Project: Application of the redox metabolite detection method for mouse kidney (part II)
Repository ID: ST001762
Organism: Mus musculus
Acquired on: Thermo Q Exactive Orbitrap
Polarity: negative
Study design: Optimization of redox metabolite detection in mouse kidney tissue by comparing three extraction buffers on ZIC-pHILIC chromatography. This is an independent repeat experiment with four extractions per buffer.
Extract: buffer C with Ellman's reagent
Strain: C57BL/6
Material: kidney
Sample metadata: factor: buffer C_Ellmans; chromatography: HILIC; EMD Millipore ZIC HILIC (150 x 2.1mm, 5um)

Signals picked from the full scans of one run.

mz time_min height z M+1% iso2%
163.061 8.39 1.3e5 - - -
404.023 8.39 1.3e5 1 25 -
315.731 8.39 1.2e5 - - -
125.900 8.39 1.2e5 - - -
353.036 8.39 1.0e5 - - -
359.158 8.39 9.8e4 - - -
288.120 8.41 7.1e5 1 14 -
90.971 8.41 3.9e5 - - -
219.046 8.41 3.3e5 - - -
371.137 8.41 3.2e5 1 18 -
172.958 8.41 2.9e5 - - -
257.982 8.41 2.3e5 - - -
116.960 8.41 2.1e5 - - -
285.046 8.41 1.9e5 - - -
116.072 8.41 1.5e5 - - -
335.017 8.41 1.0e5 - - -
370.141 8.43 9.6e4 - - -
320.092 8.44 4.1e5 - - -
289.141 8.44 1.3e5 - - -
387.226 8.44 1.2e5 - - -
122.968 8.44 1.0e5 - - -
114.020 8.44 9.8e4 - - -
152.981 8.44 9.8e4 - - -
141.980 8.46 1.1e6 - - -
297.883 8.46 3.9e5 1 10 20
382.985 8.46 1.9e5 - - -
144.976 8.46 1.4e5 - - -
371.020 8.46 1.3e5 - - -
191.039 8.46 1.1e5 - - -
216.088 8.46 1.0e5 - - -
123.009 8.46 9.6e4 - - -
295.885 8.48 4.3e5 - - -
174.041 8.49 1.1e6 1 7 -
369.121 8.49 6.7e5 1 17 5
112.988 8.49 5.4e5 - - -
376.137 8.49 2.9e5 1 19 -
303.466 8.49 1.2e5 - - -
259.166 8.49 1.2e5 - - -
169.014 8.51 1.1e6 1 9 -
111.009 8.51 1.0e6 - - -
